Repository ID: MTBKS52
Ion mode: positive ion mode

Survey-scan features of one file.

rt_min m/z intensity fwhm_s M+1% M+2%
17.99 131.930 1.3e1 3 - -
18.00 338.846 5.3e1 7 - -
18.00 386.833 3.8e1 4 - -
18.00 304.886 2.3e1 7 - -
18.00 133.971 2.1e1 11 - -
18.00 256.889 1.7e1 4 - -
18.00 405.790 1.5e1 5 - -
18.00 695.592 1.2e1 4 - -
18.01 169.978 4.7e1 5 - -
18.01 457.759 1.4e1 6 - -
18.02 210.924 4.7e1 4 - -
18.02 145.933 3.4e1 7 - -
18.02 578.661 1.8e1 3 - -
18.03 236.949 3.2e1 10 - -
18.03 185.919 2.1e1 13 - -
18.03 507.729 1.3e1 4 - -
18.04 287.892 4.4e1 4 - -
18.04 307.847 1.8e1 3 - -
18.04 263.862 1.7e1 3 - -
18.04 146.978 1.7e1 6 - -
18.04 345.840 1.4e1 5 - -
18.05 385.825 5.5e1 10 - -
18.05 115.968 4.8e1 19 - -
18.05 131.972 2.6e1 15 - -
18.05 249.388 2.4e1 8 - -
18.05 223.915 1.9e1 5 - -
18.05 127.459 1.3e1 6 - -
18.05 293.846 4.3e1 7 - -
18.06 414.747 5.3e1 10 - -
18.06 125.473 2.3e1 6 - -
18.07 498.708 1.4e1 5 - -
18.08 223.909 2.1e1 6 - -
18.08 412.756 2.1e1 5 - -
18.08 242.891 1.3e1 8 - -
18.08 125.967 1.3e1 4 - -
18.08 153.946 1.3e1 7 - -
18.09 184.980 2.6e1 3 - -
18.10 125.469 1.6e1 6 - -
18.11 165.450 4.2e1 19 - -
18.11 453.769 1.9e1 4 - -
18.12 414.742 4.3e1 5 - -
18.12 210.924 2.5e1 5 - -
18.12 169.978 2.2e1 3 - -
18.12 195.918 1.4e1 5 - -
18.13 117.963 1.2e1 6 - -
18.14 293.846 4.9e1 3 - -
18.15 310.848 4.7e1 16 - -
18.15 134.473 1.6e1 5 - -
18.16 184.985 2.1e1 10 - -
18.16 131.930 1.1e1 9 - -
18.17 159.968 5.3e1 13 - -
18.17 144.936 1.5e1 10 - -
18.18 234.947 5.1e1 9 - -
18.18 408.783 2.9e1 21 - -
18.18 411.765 1.1e1 4 - -
18.19 131.975 1.4e1 3 - -
18.20 259.889 2.7e1 7 - -
18.20 453.772 1.9e1 4 - -
18.21 145.936 4.5e1 5 - -
18.21 318.802 1.7e1 3 - -
18.21 117.935 2.9e1 13 - -
18.21 140.959 2.4e1 4 - -
18.22 263.865 3.1e1 12 - -
18.22 414.751 3.1e1 10 - -
18.23 293.847 5.1e1 6 - -
18.23 185.923 1.7e1 4 - -
18.23 100.929 1.2e1 3 - -
18.24 169.979 1.4e1 8 - -
18.24 256.884 1.3e1 6 - -
18.25 145.930 3.3e1 5 - -
18.25 412.754 1.5e1 9 - -
18.26 143.963 4.5e1 7 - -
18.26 144.940 1.7e1 4 - -
18.26 140.956 1.4e1 4 - -
18.26 135.947 1.1e1 3 - -
18.28 310.845 2.7e1 4 - -
18.28 276.901 1.6e1 5 - -
18.28 386.834 1.6e1 4 - -
18.29 115.967 3.2e1 13 - -
18.29 291.864 1.7e1 4 - -
18.29 225.899 1.3e1 4 - -
18.31 131.973 2.0e1 6 - -
18.31 137.965 1.2e1 6 - -
18.32 310.850 2.8e1 6 - -
18.32 363.797 2.2e1 7 - -
18.32 107.955 1.2e1 6 - -
18.32 100.936 1.6e1 5 - -
18.32 410.780 1.1e1 4 - -
18.33 263.870 3.4e1 6 - -
18.34 338.844 3.7e1 8 - -
18.34 334.869 2.1e1 4 - -
18.35 193.922 5.1e1 17 - -
18.37 153.948 1.1e1 5 - -
18.37 145.934 3.4e1 7 - -
18.37 262.864 1.3e1 6 - -
18.38 135.947 1.9e1 4 - -
18.38 100.509 1.4e1 9 - -
18.38 163.942 1.1e1 7 - -
18.39 186.962 5.0e1 8 - -
18.39 159.969 3.6e1 5 - -
